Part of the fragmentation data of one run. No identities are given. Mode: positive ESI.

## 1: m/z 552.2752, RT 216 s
```text
84.0449 4
101.0713 5
119.0491 4
136.0761 100
137.0793 10
141.0666 4
165.0551 13
182.0818 18
183.1499 24
211.1447 14
247.1086 9
268.1664 15
269.1259 4
292.1297 10
293.1144 14
299.1399 51
300.1432 10
327.1350 25
328.1387 5
351.2038 11
369.2145 6
426.2033 4
```

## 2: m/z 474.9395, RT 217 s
```text
70.0660 8
84.0448 13
84.0814 12
86.0966 14
120.0809 100
121.0844 10
129.1024 66
130.0503 72
136.0760 37
147.0769 42
152.1429 5
181.1339 7
183.1502 17
197.1656 8
200.1404 6
207.1142 14
226.1192 17
235.1089 8
244.1294 19
313.1514 7
331.1620 9
444.2512 11
```

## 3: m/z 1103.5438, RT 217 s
```text
183.1498 4
268.1668 5
299.1401 6
310.1404 3
327.1349 12
351.2042 4
369.2148 8
426.2041 6
497.2729 10
523.2571 4
636.3402 4
660.3365 7
661.3304 4
678.3471 100
679.3500 38
680.3523 8
693.3619 4
777.4147 9
778.4184 4
794.4106 5
922.4691 5
1103.5438 37
```

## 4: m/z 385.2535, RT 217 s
```text
84.0813 23
86.0966 26
112.0871 14
119.0484 8
120.0802 7
129.1027 100
130.1049 7
132.1030 8
136.0758 34
152.1421 6
195.0777 7
197.1636 11
212.1023 8
224.1747 6
225.1685 6
237.0999 7
254.1254 14
270.1805 9
279.2087 9
327.2750 6
328.1768 6
368.1714 9
```

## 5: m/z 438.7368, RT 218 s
```text
70.0657 7
84.0811 14
104.0529 6
118.0654 4
129.1024 10
132.0806 8
144.0812 7
146.0601 34
159.0920 24
170.0611 5
181.1340 9
183.1496 9
185.0933 5
186.1248 4
188.0710 100
189.0744 13
205.0989 15
212.1401 4
230.1507 4
331.1975 6
374.2407 7
386.2406 9
```

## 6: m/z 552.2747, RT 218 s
```text
70.0658 4
84.0448 6
101.0715 5
119.0493 3
136.0759 100
137.0788 9
165.0546 13
182.0817 16
183.1499 26
211.1440 13
230.1138 3
247.1081 10
268.1661 14
292.1296 10
293.1147 11
299.1392 48
300.1420 9
327.1345 23
328.1366 5
351.2026 12
369.2157 5
426.2020 5
```

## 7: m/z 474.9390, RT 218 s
```text
70.0657 10
84.0448 10
84.0814 12
86.0969 17
120.0808 100
121.0831 7
129.1019 56
130.0500 69
130.1058 8
136.0753 37
147.0770 47
152.1432 6
181.1343 11
183.1498 18
200.1393 8
207.1134 12
211.1445 6
226.1203 15
244.1311 21
331.1618 8
350.1365 6
444.2502 12
```

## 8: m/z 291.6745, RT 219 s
```text
70.0657 7
86.0973 7
103.0544 12
112.0871 12
115.0869 4
120.0808 100
121.0840 8
138.0638 3
143.0818 3
166.0868 4
185.1033 12
194.1177 8
211.1443 7
253.1666 40
254.1703 6
259.1558 8
270.1945 5
```

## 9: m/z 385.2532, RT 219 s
```text
84.0813 24
86.0962 36
112.0873 16
120.0805 8
129.1022 100
130.1057 11
132.1020 19
136.0754 10
171.1159 7
197.1643 16
212.1019 14
215.1387 7
224.1781 8
225.1608 7
228.1704 8
229.0929 9
237.0952 15
242.1890 7
254.1246 15
257.1530 9
270.1843 16
368.1602 8
```

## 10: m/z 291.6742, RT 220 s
```text
70.0663 6
86.0966 8
103.0547 11
112.0867 11
115.0860 4
120.0805 100
121.0845 8
138.0653 3
143.0815 4
166.0859 4
183.1497 3
185.1032 13
194.1170 7
211.1447 5
217.1337 4
253.1660 34
254.1678 5
259.1560 8
270.1934 3
```

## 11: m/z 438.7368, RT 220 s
```text
70.0657 9
84.0811 18
86.0966 7
104.0546 6
110.0710 11
120.0817 20
129.1025 19
132.0796 8
136.0763 14
144.0793 11
146.0591 30
159.0918 30
169.1356 8
181.1360 11
183.1500 12
188.0706 100
189.0739 16
205.0990 10
229.1552 10
313.6923 6
374.2406 6
386.2392 10
```

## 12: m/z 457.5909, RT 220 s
```text
84.0808 24
86.0968 46
110.0711 16
120.0820 29
129.1021 100
130.1058 8
136.0753 65
137.0797 8
144.0624 15
185.1650 16
187.1419 12
189.0886 25
197.1664 8
199.0720 21
201.1238 17
217.0780 14
229.1209 18
245.1852 9
251.1070 12
257.1959 11
314.0988 17
332.1116 9
```

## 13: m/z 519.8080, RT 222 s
```text
70.0653 15
86.0968 4
127.0863 10
129.1023 4
155.0812 20
169.1338 100
170.1359 12
185.1656 5
197.1280 38
198.1319 5
226.1556 6
254.1510 6
263.1407 8
320.1597 5
336.2031 8
336.6975 4
337.1995 4
367.2366 4
393.2230 9
410.2483 6
459.2317 9
476.2628 4
```

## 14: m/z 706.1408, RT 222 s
```text
86.0966 11
129.1017 24
130.0508 11
144.0654 100
147.0766 21
161.0913 79
162.0934 11
169.1335 12
173.1284 63
183.1516 13
198.1250 14
201.1235 24
216.0981 15
216.1357 13
226.1175 33
354.2144 27
356.1924 9
425.2498 16
426.2527 9
480.2194 9
503.2453 10
524.3203 16
```

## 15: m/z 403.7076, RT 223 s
```text
70.0653 17
103.0533 3
120.0805 100
121.0837 9
136.0752 7
141.1020 15
153.1022 4
169.0966 15
217.1334 24
218.1365 4
219.1490 50
220.1525 7
222.1279 4
227.1031 3
245.1142 35
246.1203 3
247.1437 28
248.1473 3
300.1697 6
318.1814 8
321.1952 3
```

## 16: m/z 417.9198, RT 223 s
```text
70.0659 16
84.0813 20
86.0966 20
112.0877 10
120.0816 24
129.1017 90
136.0750 100
137.0790 14
159.0906 10
196.0961 10
230.1503 35
233.1263 17
235.1423 10
239.1497 29
254.1485 15
256.1664 20
261.1232 11
275.1493 14
295.1663 11
311.2061 13
329.2186 30
369.2476 12
```

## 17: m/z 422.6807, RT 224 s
```text
84.0810 21
86.0966 76
120.0806 100
129.1030 49
136.0757 80
137.0603 22
147.0411 13
179.0695 63
180.1000 13
196.0955 75
197.0990 13
199.1809 51
253.1666 15
287.1343 16
309.1785 18
335.1555 17
335.6523 13
358.1591 53
358.6595 28
359.1638 13
399.6779 34
422.6802 21
```

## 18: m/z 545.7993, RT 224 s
```text
70.0660 18
72.0817 12
120.0806 40
129.1015 23
143.1182 32
147.1140 13
169.0961 13
171.1133 13
199.1079 25
204.1341 37
217.1336 100
218.1360 15
227.1028 88
245.1277 42
326.1704 58
338.6884 20
351.2027 50
352.2056 13
374.1695 12
450.2698 19
460.7483 17
461.2475 12
```

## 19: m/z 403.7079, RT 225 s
```text
70.0649 27
72.0808 7
86.0990 7
110.0713 17
116.0726 6
120.0807 100
121.0852 8
129.1017 23
130.0620 9
136.0743 37
141.1019 16
146.1158 9
169.0957 11
217.1323 30
218.1346 7
219.1476 33
235.1442 6
245.1142 35
247.1433 23
300.1703 7
349.1933 6
365.1884 6
```

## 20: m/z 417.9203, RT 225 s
```text
70.0657 8
84.0451 8
84.0812 8
86.0963 19
110.0726 6
112.0861 6
120.0810 18
129.1011 37
132.1018 11
136.0756 100
137.0785 10
159.0899 10
171.1142 8
183.1486 5
197.1313 7
230.1481 7
235.1449 6
239.1511 8
243.1347 9
311.2107 5
329.2180 6
334.1740 10
```

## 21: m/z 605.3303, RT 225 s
```text
86.0961 14
120.0796 13
127.0858 9
129.1022 23
136.0754 100
137.0781 11
155.0810 34
159.0906 14
175.1178 14
181.0972 32
183.1500 27
185.1647 9
211.1440 15
227.1037 15
240.1702 11
268.1656 14
292.1292 14
351.2048 14
367.2317 9
464.7541 11
465.2530 9
530.3406 16
```

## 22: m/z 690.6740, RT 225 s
```text
120.0802 39
195.1112 24
226.1189 40
269.1064 41
278.1496 35
296.1608 26
323.1694 41
331.1603 38
345.1735 21
363.1758 24
380.1693 35
395.2285 22
397.1640 29
428.2131 100
429.2125 25
442.2301 36
485.2403 27
526.2688 21
623.8110 22
673.3395 37
682.3520 30
682.8481 20
```

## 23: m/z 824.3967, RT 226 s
```text
120.0802 10
195.1123 7
216.0972 5
217.0820 5
226.1182 12
234.1085 5
278.1497 7
296.1614 9
314.1333 5
323.1714 13
331.1612 34
332.1632 6
367.2335 6
395.2293 13
428.2135 100
429.2170 22
526.2680 10
575.2836 4
580.7545 7
673.3364 5
685.8240 7
798.3350 6
```

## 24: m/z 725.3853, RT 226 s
```text
70.0652 4
136.0757 28
169.1332 4
181.0965 6
183.1488 41
184.1522 5
197.1278 7
203.1388 19
211.1440 39
212.1459 7
292.1291 9
299.1384 48
300.1424 10
300.1914 100
301.1938 17
327.1330 32
328.1371 7
399.2602 9
426.2018 5
527.2803 5
```

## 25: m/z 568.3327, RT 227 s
```text
70.0660 12
84.0808 5
110.0695 4
116.0699 6
120.0799 8
129.1026 12
136.0736 9
155.0818 12
169.1333 100
170.1373 8
197.1280 46
198.1324 7
217.1354 5
226.1570 5
310.2112 4
336.2017 5
367.2350 7
393.2231 8
410.2495 5
523.3307 5
556.2849 5
568.3350 6
```

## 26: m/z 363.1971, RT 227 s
```text
70.0669 7
84.0443 6
84.0800 7
86.0960 15
110.0712 7
120.0808 30
129.1017 14
130.1032 6
136.0756 100
137.0796 8
239.1141 6
299.1390 19
```

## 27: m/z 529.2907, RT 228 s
```text
84.0443 14
86.0963 13
101.0708 12
120.0805 91
129.1019 57
136.0755 100
137.0784 11
165.0544 40
182.0809 49
183.1488 32
207.1119 18
226.1183 14
235.1078 10
244.1288 22
247.1072 22
292.1290 25
293.1144 21
331.1615 12
444.2482 16
478.2289 12
511.7879 11
519.8002 11
```

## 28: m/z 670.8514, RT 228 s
```text
110.0711 17
120.0803 12
136.0752 90
155.0810 16
201.1238 11
217.1329 100
218.1367 16
235.1441 67
236.1471 10
245.1280 43
252.1095 17
263.1385 28
337.2227 20
365.2186 14
417.7258 42
418.2269 22
470.2348 35
474.2823 13
502.2761 23
539.7869 36
540.2872 28
616.3174 10
```

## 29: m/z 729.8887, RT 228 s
```text
136.0751 100
137.0776 10
169.1331 27
181.0965 56
182.1004 8
197.1278 21
230.1135 7
258.1088 15
264.1344 14
275.1025 21
292.1284 90
293.1328 17
310.2114 7
404.1445 7
421.1710 54
422.1743 11
519.8069 24
520.3084 16
617.2910 7
672.3813 19
673.3855 8
729.8874 19
```

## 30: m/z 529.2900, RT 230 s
```text
84.0443 14
86.0962 13
101.0707 10
120.0801 97
129.1015 53
136.0749 100
165.0539 38
182.0805 41
183.1488 35
207.1130 20
211.1432 11
226.1177 12
235.1068 10
244.1277 23
247.1064 20
292.1279 26
293.1130 21
331.1599 10
444.2476 13
478.2291 11
511.7853 10
519.8011 9
```

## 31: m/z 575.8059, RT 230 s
```text
70.0648 14
86.0969 19
110.0707 74
120.0800 17
129.0643 17
145.0962 17
171.0756 65
187.1080 30
189.0860 72
201.1232 17
217.0811 100
223.1544 27
229.1185 19
229.1548 97
244.0928 22
251.1483 36
316.1504 14
343.1592 21
365.1920 32
466.2384 20
478.2756 16
494.2342 33
```

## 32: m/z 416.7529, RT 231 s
```text
70.0649 13
86.0962 54
110.0711 29
112.0871 14
115.0855 16
120.0801 100
129.1018 42
143.1194 15
156.0832 12
157.0952 31
167.0920 14
171.1118 25
175.1177 12
177.1013 37
195.0870 22
205.0956 24
228.1314 15
271.1747 39
301.1491 22
344.1695 13
379.2074 23
414.2319 15
```

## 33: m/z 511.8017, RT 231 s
```text
70.0650 18
72.0807 25
86.0956 63
110.0709 22
116.0708 18
120.0794 20
129.1017 19
136.0748 91
185.1640 100
186.1678 14
233.1272 96
235.1425 36
239.1481 31
261.1205 59
263.1394 15
402.2103 19
405.7285 57
406.2265 26
419.2374 15
434.2430 17
451.2616 16
499.2638 14
```

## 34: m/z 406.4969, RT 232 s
```text
84.0808 80
86.0956 32
110.0687 9
112.0855 15
120.0798 94
129.1015 100
130.1025 8
132.1001 14
136.0752 25
147.0429 8
155.0816 9
156.0782 11
177.0500 7
197.1628 10
203.1356 9
214.1905 10
251.1136 9
253.1645 7
268.1402 10
275.1484 9
355.1747 8
372.1954 9
```

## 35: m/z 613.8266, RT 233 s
```text
86.0962 8
120.0802 8
136.0744 29
155.0802 18
156.0753 44
173.1271 92
174.1300 9
183.1477 13
201.1220 100
202.1245 11
217.1320 22
235.1428 10
245.1265 13
252.1323 12
300.1891 34
337.2215 32
365.2155 24
366.2124 21
382.7065 8
423.2317 19
520.2833 84
521.2861 24
```

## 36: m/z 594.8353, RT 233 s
```text
70.0649 29
86.0954 30
101.0698 28
120.0793 69
129.1003 23
132.1016 33
171.1110 54
181.0963 43
197.1283 32
242.1480 100
243.1335 85
253.1643 67
260.1571 39
270.1917 27
327.1631 25
366.2116 30
366.2459 24
456.2539 25
458.2591 25
470.3054 36
589.3762 63
590.3763 24
```

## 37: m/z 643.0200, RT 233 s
```text
86.0959 26
127.0863 14
136.0745 100
137.0769 13
155.0802 40
175.1167 18
183.1478 33
211.1425 23
240.1672 13
249.1584 65
266.1130 20
268.1631 23
277.1530 16
292.1261 14
310.2089 15
339.2360 14
351.2007 36
367.2293 12
379.1953 19
464.7502 24
465.2523 14
530.3349 25
```

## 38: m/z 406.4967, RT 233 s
```text
70.0640 8
84.0801 59
85.0854 8
86.0962 36
103.0533 7
110.0691 8
110.0933 7
120.0792 79
129.1012 100
130.0668 7
130.1024 11
132.1003 15
136.0742 23
197.1622 8
216.0957 14
224.1724 6
231.1227 9
239.1493 7
241.1277 10
251.1131 7
268.1406 11
355.1698 17
```

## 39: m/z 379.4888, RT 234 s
```text
70.0653 22
84.0437 29
84.0805 59
86.0952 19
102.0544 12
110.0680 12
112.0867 10
115.0861 21
120.0792 15
129.1011 100
130.0494 27
136.0747 46
148.0592 18
183.1500 9
185.1051 12
211.1415 13
225.1684 19
242.1850 12
253.1648 92
254.1650 19
257.1276 13
270.1902 25
```

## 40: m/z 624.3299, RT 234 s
```text
110.0703 3
116.0697 4
217.0806 5
475.9902 3
477.9851 4
540.0003 11
558.0111 4
622.0230 100
```

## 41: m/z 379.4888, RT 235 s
```text
70.0652 21
84.0447 35
84.0810 42
86.0963 20
115.0852 27
120.0801 13
129.1008 100
130.0485 30
136.0738 57
138.1285 14
147.0429 26
183.1473 13
185.1008 9
193.1329 13
211.1459 11
225.1702 23
242.1860 9
253.1636 69
254.1643 16
256.1641 9
270.1921 16
292.1606 12
```

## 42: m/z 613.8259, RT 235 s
```text
86.0953 36
110.0705 24
120.0793 77
129.1003 52
136.0744 72
155.0803 20
156.0758 27
173.1264 60
183.1458 22
199.1783 27
201.1211 100
217.1310 34
219.1472 26
227.1030 16
235.1445 18
300.1891 28
337.2231 29
365.2185 23
423.2314 17
462.2628 33
520.2828 63
521.2824 16
```

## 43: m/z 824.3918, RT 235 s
```text
120.0794 14
195.1109 9
212.1379 7
216.0964 7
226.1171 21
278.1482 9
296.1578 11
323.1689 19
331.1589 33
345.1739 13
367.2306 10
395.2242 19
428.2108 100
429.2149 24
430.2106 9
442.2263 43
443.2303 8
526.2654 16
580.7515 10
673.3312 8
685.8172 10
686.3212 9
```

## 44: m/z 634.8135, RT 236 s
```text
70.0650 10
86.0962 7
120.0801 5
136.0747 9
228.1334 10
229.0908 5
233.1266 13
243.1071 10
261.1216 6
279.1315 100
280.1351 18
340.1212 5
342.1744 7
357.1483 10
359.2005 8
390.1741 6
470.2309 7
504.2153 6
536.2304 4
600.2733 5
617.2989 10
618.3032 4
```

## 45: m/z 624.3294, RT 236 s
```text
110.0703 5
116.0693 8
171.0751 3
189.0855 5
217.0802 8
477.9846 4
540.0010 11
558.0110 4
622.0233 100
```

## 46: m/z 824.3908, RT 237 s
```text
120.0795 13
195.1117 12
216.0972 7
226.1169 18
278.1483 9
296.1576 13
323.1692 18
331.1588 32
345.1752 13
367.2325 11
395.2259 19
428.2116 100
429.2138 23
442.2258 35
443.2276 8
526.2641 16
572.2388 7
580.7530 9
673.3302 7
685.8195 9
686.3215 8
798.3294 7
```

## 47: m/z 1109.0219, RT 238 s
```text
183.1484 16
211.1427 26
212.1014 41
309.1528 6
316.1477 10
318.1792 9
413.1987 7
415.2307 100
416.2338 24
422.2368 14
527.2431 11
546.2700 11
737.3760 9
845.4031 12
845.9031 10
950.9495 45
951.4512 43
951.9521 26
952.4536 11
1006.4772 6
1007.4854 7
1109.0214 91
```

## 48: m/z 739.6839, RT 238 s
```text
70.0650 6
86.0959 11
146.0586 11
159.0904 15
167.0800 7
175.0700 7
183.1474 29
184.1074 10
188.0692 100
189.0728 11
203.0650 15
205.0957 42
211.1426 22
212.1017 53
213.1038 9
292.1269 6
309.1537 9
316.1475 9
318.1797 10
415.2308 24
416.2349 8
422.2356 8
```

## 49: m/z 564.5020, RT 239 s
```text
70.0649 31
86.0954 41
120.0797 14
129.1005 17
132.0793 13
146.0608 15
157.0606 21
159.0901 46
167.0803 36
175.0694 18
183.1485 35
184.1068 36
188.0693 80
189.0755 13
203.0656 28
205.0942 18
212.1019 100
213.1022 16
300.1180 14
316.1487 17
413.1987 16
527.2416 13
```

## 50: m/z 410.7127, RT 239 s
```text
70.0650 10
120.0795 100
121.0825 11
141.1011 13
144.0633 8
145.0276 10
147.0434 9
162.0744 10
169.0948 11
177.0532 20
217.1319 21
219.1475 41
220.1505 7
241.1194 4
245.1245 6
247.1427 30
248.1424 5
259.1274 25
260.1322 4
300.1692 8
316.1633 6
318.1805 7
```

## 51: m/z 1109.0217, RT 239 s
```text
183.1478 17
184.1070 7
211.1429 28
212.1013 46
309.1529 7
316.1483 12
318.1789 9
394.2410 6
413.1998 8
415.2308 100
416.2337 24
422.2367 15
527.2411 12
546.2690 10
737.3773 9
845.4028 11
845.9061 10
950.9500 42
951.4505 37
951.9531 23
952.4529 10
1109.0201 66
```

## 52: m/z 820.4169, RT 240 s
```text
120.0799 8
162.0744 3
169.0956 5
217.1318 13
219.1474 7
245.1264 9
247.1420 11
259.1268 100
260.1299 13
296.1590 4
316.1633 8
318.1790 8
406.1941 8
415.2312 6
428.2101 4
503.2455 29
504.2488 9
534.3016 5
562.2983 7
574.2816 11
575.2831 4
820.4156 13
```

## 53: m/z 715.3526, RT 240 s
```text
136.0741 69
147.0751 15
182.0799 14
228.1329 18
233.1269 100
234.1291 14
243.1067 14
261.1218 65
262.1013 17
345.1425 43
357.1494 22
359.2010 16
390.1732 15
399.1630 19
442.1930 95
443.1959 20
470.2311 18
504.2147 16
545.2306 32
600.2744 16
617.2984 28
702.3063 17
```

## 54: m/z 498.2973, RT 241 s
```text
126.0210 100
159.1146 19
169.1326 14
183.1481 26
199.1461 17
211.1445 16
240.1554 30
254.1546 13
313.6898 52
314.1936 23
319.2417 15
327.6875 14
337.2504 38
338.2521 16
353.2249 14
355.2608 30
362.2179 26
376.2111 28
376.7125 16
410.2466 15
462.2636 28
480.2726 37
```

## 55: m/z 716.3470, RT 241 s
```text
70.0659 12
129.1005 16
136.0750 57
182.0812 11
228.1324 18
233.1268 100
234.1308 16
243.1051 11
261.1228 56
262.1205 11
342.1743 14
345.1433 42
357.1461 20
390.1780 13
414.2198 12
442.1931 82
443.2001 30
470.2318 21
504.2133 17
600.2744 11
617.2996 21
702.3104 16
```

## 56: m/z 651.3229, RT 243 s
```text
125.0707 20
129.1004 19
136.0736 93
137.0775 20
155.0795 31
159.0907 85
181.0970 44
183.1453 34
211.1410 18
240.1685 18
256.1420 65
268.1621 38
284.1377 52
292.1255 52
303.0942 50
304.0977 19
320.1213 45
351.1985 17
396.2237 19
417.1736 100
418.1775 32
531.2807 18
```

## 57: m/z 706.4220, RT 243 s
```text
126.0213 50
129.1010 71
147.0755 25
173.1275 100
183.1112 55
199.1439 22
201.1221 92
243.1078 30
260.1944 79
282.1794 39
337.2494 26
339.2365 42
342.1774 22
344.1785 49
462.2620 35
470.3298 85
471.3328 24
480.2730 39
557.3599 64
601.3259 85
602.3318 24
706.4210 44
```

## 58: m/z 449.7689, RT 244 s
```text
70.0649 15
72.0807 20
84.0439 14
86.0957 15
120.0794 94
126.0534 26
130.0485 100
147.0749 88
167.1165 18
169.1320 16
171.1478 96
195.1107 41
197.1268 25
199.1423 74
217.1316 64
245.1260 53
260.1575 20
298.2093 14
342.1780 71
343.1807 17
358.2093 14
427.2661 21
```

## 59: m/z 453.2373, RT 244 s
```text
70.0649 16
72.0804 15
84.0438 13
120.0794 100
121.0828 16
126.0538 18
130.0484 68
147.0749 56
171.1478 60
172.1496 17
195.1112 28
197.1264 14
199.1422 47
200.1448 14
217.1316 57
218.1348 17
219.1466 23
245.1256 43
247.1400 17
260.1582 13
342.1776 33
343.1806 23
```

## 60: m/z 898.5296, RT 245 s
```text
199.1425 4
342.1782 6
455.2610 7
504.2760 5
601.3276 100
602.3304 37
603.3329 7
700.3943 8
701.3980 4
752.4623 5
898.5298 21
```

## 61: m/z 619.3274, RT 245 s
```text
120.0794 86
141.1010 11
169.0957 15
199.1055 12
204.1332 16
217.1316 35
219.1470 100
220.1506 15
227.1006 41
245.1264 23
247.1412 58
248.1449 10
326.1677 32
351.1995 29
374.1677 10
450.2659 11
460.7433 16
461.2431 10
477.9839 13
496.2619 11
540.0000 36
558.0101 13
```

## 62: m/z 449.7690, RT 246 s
```text
70.0650 20
72.0804 20
84.0436 17
86.0952 17
98.0592 16
120.0793 85
126.0529 25
130.0482 100
147.0747 86
167.1170 20
169.1318 14
171.1473 100
195.1102 41
197.1266 22
199.1422 77
217.1308 68
245.1263 44
260.1585 24
298.2082 13
342.1768 64
343.1817 15
427.2656 18
```

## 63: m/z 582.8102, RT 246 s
```text
110.0699 88
129.0636 17
145.0957 12
171.0742 43
187.1064 26
189.0851 71
217.0794 91
223.1536 22
229.1149 13
243.1681 100
244.0902 26
244.1708 16
251.1478 27
316.1454 16
343.1585 18
365.1876 37
466.2364 19
476.2233 14
478.2701 15
494.2288 35
495.2332 11
565.3035 16
```

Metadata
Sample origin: Mus musculus
Mass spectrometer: impact
Method: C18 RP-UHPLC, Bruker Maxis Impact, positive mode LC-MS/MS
